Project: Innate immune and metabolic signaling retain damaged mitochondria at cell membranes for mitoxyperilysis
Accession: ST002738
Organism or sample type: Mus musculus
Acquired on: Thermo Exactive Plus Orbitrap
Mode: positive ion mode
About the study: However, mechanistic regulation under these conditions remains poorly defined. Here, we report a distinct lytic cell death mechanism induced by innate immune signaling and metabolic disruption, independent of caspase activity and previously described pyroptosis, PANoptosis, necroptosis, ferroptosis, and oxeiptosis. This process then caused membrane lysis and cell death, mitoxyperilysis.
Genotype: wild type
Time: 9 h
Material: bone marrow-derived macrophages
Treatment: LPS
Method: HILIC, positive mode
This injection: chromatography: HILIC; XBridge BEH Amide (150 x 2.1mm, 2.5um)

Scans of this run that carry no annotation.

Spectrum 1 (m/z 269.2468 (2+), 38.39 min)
55.0546 <11>, 57.0702 <38>,
67.0544 <9>, 68.9972 <4>,
69.0700 <32>, 71.0856 <11>,
79.0542 <5>, 81.0699 <19>,
83.0855 <31>, 85.1012 <5>,
93.0699 <11>, 95.0855 <15>,
97.0647 <9>, 97.1012 <23>,
107.0855 <13>, 109.1013 <11>,
111.0077 <19>, 111.0805 <6>,
111.1169 <8>, 121.1012 <16>,
123.1168 <5>, 125.0961 <4>,
135.1168 <19>, 139.0026 <100>,
149.1326 <13>, 157.0132 <31>,
163.1480 <8>, 219.2108 <7>,
237.2214 <4>, 251.1793 <5>

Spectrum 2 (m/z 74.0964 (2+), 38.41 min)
56.0498 <4>, 57.0338 <10>,
74.0964 <100>

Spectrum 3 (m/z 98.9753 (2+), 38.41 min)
56.9651 <100>, 98.9753 <51>,
116.9859 <38>

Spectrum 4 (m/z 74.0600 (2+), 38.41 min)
56.0498 <14>, 57.0338 <30>,
74.0601 <100>

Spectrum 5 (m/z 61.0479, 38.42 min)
61.0417 <17>, 61.0480 <100>

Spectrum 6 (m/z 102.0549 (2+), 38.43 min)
56.0498 <100>, 57.0702 <12>,
58.0735 <12>, 60.0446 <16>,
60.0810 <12>, 74.0601 <7>,
84.0444 <27>, 102.0550 <21>

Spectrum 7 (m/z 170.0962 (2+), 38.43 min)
59.0606 <1>, 68.0495 <1>,
70.0652 <2>, 92.0495 <10>,
93.0573 <8>, 111.0917 <13>,
145.9665 <1>, 163.9770 <1>,
170.0964 <100>

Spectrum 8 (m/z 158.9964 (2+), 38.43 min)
56.9651 <12>, 72.0444 <19>,
98.9753 <100>, 99.9787 <7>,
114.0550 <9>, 116.9859 <83>,
117.0699 <5>, 117.9752 <6>,
131.0856 <11>, 134.9965 <40>,
135.9566 <4>, 153.0071 <5>,
153.9671 <8>

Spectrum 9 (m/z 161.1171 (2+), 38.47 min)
57.0701 <5>, 87.0441 <56>,
96.9951 <4>, 101.0084 <18>,
105.0699 <26>, 118.9673 <11>,
119.0190 <100>, 119.0854 <16>,
119.9674 <19>, 133.0648 <41>,
133.1010 <16>, 137.0296 <30>

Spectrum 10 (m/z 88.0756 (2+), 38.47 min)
60.0446 <3>, 70.0652 <29>,
71.0491 <2>, 72.9980 <3>,
88.0756 <100>

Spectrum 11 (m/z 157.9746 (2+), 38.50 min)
56.9651 <6>, 57.9351 <6>,
93.9559 <6>, 98.9753 <100>,
116.9719 <87>, 116.9858 <79>,
131.9954 <8>, 134.9586 <9>,
134.9964 <42>, 152.9692 <35>,
153.0070 <4>, 170.9797 <4>

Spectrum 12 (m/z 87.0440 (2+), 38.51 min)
59.0494 <20>, 59.0606 <6>,
69.0335 <7>, 70.0652 <83>,
87.0441 <100>
